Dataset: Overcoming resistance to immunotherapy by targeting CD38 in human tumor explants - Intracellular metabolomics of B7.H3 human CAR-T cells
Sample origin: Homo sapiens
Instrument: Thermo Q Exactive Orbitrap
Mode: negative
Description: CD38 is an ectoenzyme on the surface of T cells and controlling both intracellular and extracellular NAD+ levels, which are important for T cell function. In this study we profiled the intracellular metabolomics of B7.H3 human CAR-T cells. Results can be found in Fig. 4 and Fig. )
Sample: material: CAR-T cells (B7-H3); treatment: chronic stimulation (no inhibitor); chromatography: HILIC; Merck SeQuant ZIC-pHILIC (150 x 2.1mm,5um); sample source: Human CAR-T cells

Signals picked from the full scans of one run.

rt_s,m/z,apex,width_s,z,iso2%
706,258.920,8.2e5,37,-,-
706,265.056,7.3e5,11,1,-
706,309.046,4.2e5,12,-,-
706,134.047,2.8e5,81,-,-
706,333.046,2.0e5,33,-,-
707,194.905,7.6e5,11,-,-
707,173.957,3.5e5,39,1,-
707,272.883,3.3e5,9,-,-
707,317.062,3.2e5,11,-,-
707,162.960,2.6e5,29,-,-
707,291.087,2.5e5,16,-,-
707,461.057,2.4e5,12,-,-
707,367.051,2.3e5,20,-,-
707,320.895,1.8e5,22,-,-
707,315.035,1.8e5,19,-,-
708,477.069,4.2e5,13,1,-
708,154.998,2.0e5,15,-,-
708,199.969,1.9e5,7,-,-
708,194.940,1.9e5,29,-,-
709,305.051,1.5e6,8,1,-
709,157.014,8.7e5,11,-,-
709,233.030,5.6e5,14,-,-
709,257.924,2.4e5,39,-,-
709,303.035,2.1e5,19,-,-
710,389.985,1.6e6,7,-,-
710,362.084,1.3e6,14,1,-
710,187.024,6.4e5,11,-,-
710,113.024,5.7e5,14,-,-
710,468.958,5.6e5,7,1,-
710,269.014,5.6e5,11,-,-
710,85.029,4.8e5,12,-,-
710,231.014,4.2e5,11,-,-
710,398.967,2.8e5,16,-,-
710,251.003,2.8e5,7,-,-
710,319.030,2.6e5,32,-,-
710,201.051,2.5e5,15,-,-
710,235.026,2.4e5,12,-,-
710,279.035,2.4e5,18,-,-
710,494.954,2.1e5,7,-,-
710,416.977,2.0e5,8,-,-
710,232.009,1.8e5,25,-,-
711,262.953,5.6e5,7,-,-
711,340.930,4.0e5,9,-,-
711,166.975,2.9e5,8,-,-
714,345.057,1.5e6,13,1,-
714,301.067,4.1e5,13,-,-
714,174.004,3.2e5,12,-,-
714,277.018,1.9e5,7,-,-
714,188.020,1.7e5,11,-,-
715,197.958,6.0e5,25,-,-
715,204.015,4.6e5,14,-,-
715,321.007,4.5e5,11,-,-
715,229.082,3.5e5,12,-,-
715,432.984,2.2e5,8,-,-
715,132.030,1.7e5,13,-,-
716,305.062,9.6e5,11,1,-
716,308.072,8.7e5,12,2,-
716,303.999,5.0e5,8,-,-
716,614.150,4.3e5,12,-,-
716,350.912,3.4e5,21,-,-
716,397.984,2.9e5,7,-,-
716,400.983,2.5e5,8,-,-
716,126.019,2.5e5,18,-,-
716,142.014,2.3e5,12,-,-
716,361.021,2.1e5,9,-,-
716,245.010,1.9e5,8,-,-
716,410.985,1.8e5,9,-,-
716,161.026,1.8e5,8,-,-
717,306.015,1.3e6,8,-,-
717,221.938,9.4e5,12,-,-
717,611.146,7.6e5,13,1,10
717,263.021,5.7e5,11,-,-
717,211.976,3.1e5,19,-,-
717,251.961,3.0e5,18,2,-
717,639.135,2.9e5,12,-,-
717,320.006,2.7e5,8,-,-
717,158.009,2.7e5,12,-,-
717,588.074,2.1e5,13,-,-
717,301.996,1.7e5,7,-,-
718,131.998,7.1e5,13,-,-
718,233.011,6.1e5,9,-,-
718,114.984,5.2e5,14,-,-
718,402.925,4.0e5,8,-,-
718,454.871,3.7e5,8,-,-
718,289.000,3.4e5,12,-,-
718,244.972,3.2e5,14,-,-
718,200.952,3.1e5,15,-,-
718,306.925,2.6e5,9,-,-
718,402.995,2.5e5,16,-,-
718,144.945,2.5e5,13,-,-
718,420.901,2.3e5,7,-,-
718,312.930,2.3e5,8,-,-
718,498.878,1.7e5,7,-,-
720,192.961,1.6e6,14,-,-
720,264.946,1.4e6,9,-,-
720,300.913,1.3e6,9,-,-
720,226.932,1.2e6,8,-,-
720,212.969,6.4e5,18,-,-
720,128.968,6.1e5,12,1,-
720,203.983,6.1e5,8,-,-
720,212.976,4.2e5,18,-,-
720,272.943,3.5e5,15,-,-
720,261.005,3.4e5,8,-,-
720,126.944,3.3e5,12,-,-
720,149.954,3.3e5,12,-,-
720,186.969,2.8e5,8,-,-
720,283.956,2.8e5,9,-,-
720,594.925,2.7e5,11,1,-
720,400.927,2.2e5,14,-,-
720,178.983,2.1e5,12,-,-
720,418.902,2.0e5,7,-,-
720,332.956,1.9e5,13,-,-
720,284.961,1.9e5,9,-,-
720,424.906,1.9e5,8,-,-
720,342.924,1.7e5,8,-,-
721,281.960,1.3e6,9,-,-
721,138.987,1.2e6,20,-,-
721,88.990,8.4e5,12,-,-
721,202.941,6.4e5,13,-,-
721,236.968,4.5e5,9,-,-
721,263.949,3.7e5,8,-,-
721,191.965,3.7e5,14,-,-
721,137.991,3.7e5,20,-,-
721,120.977,3.4e5,16,-,-
721,322.949,3.0e5,12,-,-
721,199.954,2.8e5,22,-,-
721,308.953,2.6e5,11,-,-
721,238.950,2.5e5,11,-,-
721,216.939,2.5e5,14,-,-
721,235.972,2.4e5,9,-,-
721,277.000,2.0e5,11,-,-
721,284.953,1.9e5,9,-,-
721,504.944,1.8e5,9,-,-
722,76.970,1.5e6,25,-,-
722,312.942,1.2e6,13,-,-
722,95.980,1.2e6,28,-,-
722,314.945,1.0e6,19,-,-
722,211.971,1.0e6,19,-,-
722,424.919,7.5e5,14,1,-
722,313.949,5.3e5,19,-,-
722,235.045,4.0e5,14,-,-
722,536.897,3.3e5,13,-,-
722,333.026,2.4e5,7,-,-
722,440.894,2.0e5,12,-,-
722,410.934,1.9e5,18,-,-
722,186.965,1.9e5,12,-,-
722,88.978,1.9e5,13,-,-
723,272.935,8.4e5,19,-,-
723,96.977,7.1e5,21,-,-
723,391.927,4.5e5,21,-,-
723,504.927,3.0e5,21,1,-
723,88.997,2.3e5,8,-,-
723,88.966,2.0e5,13,-,-
724,271.938,1.3e6,18,-,-
724,444.904,1.2e6,19,1,21
724,347.920,8.6e5,20,-,-
724,426.893,5.3e5,19,1,12
724,648.875,3.2e5,9,-,-
725,391.032,6.5e5,13,1,-
725,443.907,2.4e5,20,-,-
725,384.937,2.3e5,20,-,-
725,390.036,1.9e5,9,-,-
725,548.877,1.9e5,12,-,-
725,664.849,1.9e5,14,-,-
727,392.923,9.3e5,20,1,-
727,470.900,6.7e5,12,1,14
727,442.017,5.0e5,14,-,-
727,288.932,2.8e5,19,-,-
727,288.936,2.2e5,8,-,-
727,185.009,1.7e5,12,-,-
728,469.904,3.4e5,13,-,-
728,150.962,3.2e5,9,-,-
728,244.929,2.0e5,7,-,-
729,370.898,2.0e5,7,-,-
730,351.037,4.2e5,11,1,-
730,208.937,4.0e5,9,-,-
731,133.014,1.3e6,20,1,-
731,293.051,1.0e6,12,1,-
731,217.035,9.1e5,13,1,-
731,118.942,7.9e5,11,-,-
731,204.999,7.8e5,13,-,-
731,158.934,2.2e5,12,-,-
731,123.902,1.8e5,156,-,-
732,216.909,6.6e5,7,-,-
732,252.914,5.5e5,7,-,-
732,99.009,4.9e5,13,-,-
732,275.040,4.3e5,12,1,-
732,194.927,3.4e5,7,-,-
732,174.937,3.2e5,8,-,-
732,98.956,2.7e5,8,-,-
732,231.014,2.7e5,33,-,-
732,218.944,2.5e5,9,-,-
732,191.008,2.2e5,15,-,-
734,272.041,9.0e5,13,1,-
734,140.983,4.4e5,12,-,-
734,138.970,4.2e5,8,-,-
734,270.925,3.0e5,6,-,-
734,348.903,2.0e5,6,-,-
735,85.029,4.4e5,8,-,-
736,450.948,1.2e6,14,1,10
